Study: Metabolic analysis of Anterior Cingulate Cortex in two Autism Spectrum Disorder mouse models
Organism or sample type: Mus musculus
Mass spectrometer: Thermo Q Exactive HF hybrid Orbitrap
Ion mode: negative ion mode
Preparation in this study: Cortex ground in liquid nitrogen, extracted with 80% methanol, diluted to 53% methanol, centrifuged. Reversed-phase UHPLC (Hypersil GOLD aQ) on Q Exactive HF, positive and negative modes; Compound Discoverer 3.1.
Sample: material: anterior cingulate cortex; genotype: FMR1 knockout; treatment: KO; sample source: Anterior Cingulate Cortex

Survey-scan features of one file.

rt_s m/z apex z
584 1341.1946 2.2e5 1
584 1006.4409 1.9e5 -
584 885.8659 1.6e5 -
584 922.4018 1.6e5 -
584 790.4496 1.4e5 -
584 885.9489 1.2e5 -
584 1005.8931 1.7e5 -
585 1006.5305 1.6e5 -
585 925.8152 1.3e5 -
585 925.9850 1.3e5 -
585 888.9441 1.2e5 -
585 854.4847 1.2e5 -
586 1051.5337 5.0e5 2
586 700.6867 3.6e5 3
586 116.9064 2.3e5 -
586 888.8237 1.5e5 -
586 822.7273 1.5e5 -
586 822.9102 1.2e5 -
587 1052.5372 2.7e5 2
587 766.1231 1.3e5 -
587 822.8740 1.3e5 -
587 187.1344 2.0e5 -
588 115.8990 3.4e5 -
588 235.9097 1.4e5 -
588 160.8987 1.2e5 -
588 612.7765 1.6e5 -
588 885.4642 1.2e5 -
589 160.9392 3.0e5 -
589 229.1451 2.3e5 -
589 885.7436 1.4e5 -
589 1226.5600 1.4e5 2
590 682.2605 2.0e5 1
590 1226.8110 1.3e5 -
591 115.9437 2.9e5 -
591 116.9518 1.9e5 -
591 241.0547 1.5e5 -
591 116.9070 1.7e5 -
592 922.4428 1.4e5 -
593 115.8985 2.9e5 -
594 115.9446 2.5e5 -
